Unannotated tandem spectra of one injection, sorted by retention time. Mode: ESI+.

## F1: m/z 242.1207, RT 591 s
96.096(4.3) 97.107(20.8) 98.033(5.7) 99.114(5.8) 104.990(4.6) 106.054(12.5) 111.939(6.3) 114.016(9.9) 123.142(4.3) 139.073(6.0) 141.051(7.4) 155.868(5.4) 168.078(4.8) 168.999(7.7) 177.881(4.5) 182.097(62.5) 183.046(4.6) 195.062(6.1) 196.214(24.8) 198.077(13.5) 205.909(5.5) 207.017(5.1) 210.119(4.2) 212.066(4.2) 213.133(7.4) 214.134(9.0) 221.984(5.5) 223.178(13.3) 224.094(100.0) 225.202(32.5)

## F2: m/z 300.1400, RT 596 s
94.016(10.4) 100.052(4.5) 111.141(6.4) 124.061(5.7) 142.186(4.5) 173.988(7.3) 177.166(8.4) 179.003(13.2) 200.113(6.0) 209.239(7.2) 214.975(12.7) 225.022(4.4) 226.077(15.4) 236.258(7.4) 239.967(15.4) 240.911(9.8) 245.266(6.5) 254.201(6.4) 258.075(4.4) 265.030(7.7) 273.893(8.0) 282.184(100.0) 283.137(79.4) 283.819(9.0) 300.141(16.2)

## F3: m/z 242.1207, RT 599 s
81.021(8.4) 124.049(21.0) 129.117(5.1) 140.029(9.4) 169.033(7.9) 182.071(100.0) 188.191(6.9) 196.069(7.2) 197.241(9.6) 198.977(4.3) 200.001(27.2) 206.224(11.8) 207.157(12.5) 214.145(16.0) 224.191(56.0) 225.229(26.8)

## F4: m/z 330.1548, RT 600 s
124.026(6.5) 145.061(5.5) 186.070(36.9) 207.079(100.0) 255.107(4.3) 256.200(7.8) 258.180(5.2) 268.192(25.7) 269.181(17.0) 311.299(5.3) 312.263(13.9) 313.177(25.3)

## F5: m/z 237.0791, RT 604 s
104.037(63.4) 105.085(6.2) 109.079(5.2) 113.055(4.5) 149.099(8.4) 163.089(6.3) 172.160(9.9) 177.136(6.9) 179.077(22.1) 181.157(14.4) 195.203(18.0) 201.128(12.9) 209.166(8.4) 218.019(11.3) 219.147(100.0) 226.998(4.7)

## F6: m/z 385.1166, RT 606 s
149.045(10.5) 163.061(100.0) 181.071(19.2) 237.080(4.9) 281.051(22.9) 297.046(4.1) 299.062(17.0)

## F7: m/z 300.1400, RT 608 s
74.083(4.4) 136.972(23.8) 140.109(7.2) 159.075(10.4) 204.129(5.1) 205.212(13.0) 205.921(10.4) 212.838(8.1) 214.888(8.2) 218.192(5.9) 226.226(8.9) 227.106(5.2) 228.190(6.2) 239.872(5.5) 245.079(13.0) 252.901(4.1) 256.727(9.2) 259.181(5.6) 264.235(8.0) 265.315(25.6) 276.023(4.3) 282.172(42.3) 283.151(100.0) 284.066(5.8)

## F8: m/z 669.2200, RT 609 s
126.060(23.5) 189.957(27.3) 197.892(25.4) 234.172(24.7) 256.790(25.4) 282.010(25.5) 313.121(27.9) 328.831(68.9) 338.756(24.5) 369.182(68.4) 545.745(25.4) 557.201(45.0) 613.270(100.0) 619.547(25.1)

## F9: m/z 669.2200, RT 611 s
181.162(10.7) 267.021(10.3) 271.120(10.5) 293.067(10.9) 328.827(10.8) 343.266(14.9) 357.151(42.9) 369.283(13.7) 371.205(14.0) 423.303(17.7) 425.308(9.8) 434.146(18.0) 437.155(15.0) 497.228(10.9) 500.177(10.4) 533.263(19.1) 539.227(30.0) 548.161(25.1) 582.270(10.5) 583.874(77.7) 584.928(56.7) 587.458(11.7) 595.293(17.9) 606.533(11.5) 609.086(16.7) 611.398(42.8) 613.235(100.0) 625.000(17.4) 633.356(14.9) 635.390(12.4) 639.315(10.9) 650.047(59.1) 650.972(53.8) 651.645(58.1) 652.600(39.4) 660.757(17.7)

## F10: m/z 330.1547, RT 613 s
145.016(7.7) 185.917(35.8) 187.115(8.6) 207.067(100.0) 251.221(4.0) 254.045(5.0) 268.158(27.5) 269.187(6.8) 270.147(8.6) 272.115(18.4) 295.161(7.0) 298.260(5.9) 311.138(8.3) 312.115(23.3) 313.143(24.9)

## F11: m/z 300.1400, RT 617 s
114.119(17.3) 125.162(8.0) 128.111(9.0) 139.959(11.7) 155.941(5.4) 174.005(8.5) 182.174(7.2) 194.124(4.6) 195.226(9.9) 207.760(12.1) 222.048(4.3) 240.198(23.7) 241.089(15.5) 249.175(8.6) 256.258(5.3) 265.068(18.0) 279.834(8.2) 282.070(88.9) 283.223(100.0)

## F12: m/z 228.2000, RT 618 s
175.092(37.4) 193.131(89.7) 210.248(17.1) 211.163(100.0)

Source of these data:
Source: Homo sapiens
Mass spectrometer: LTQ Velos ETD
This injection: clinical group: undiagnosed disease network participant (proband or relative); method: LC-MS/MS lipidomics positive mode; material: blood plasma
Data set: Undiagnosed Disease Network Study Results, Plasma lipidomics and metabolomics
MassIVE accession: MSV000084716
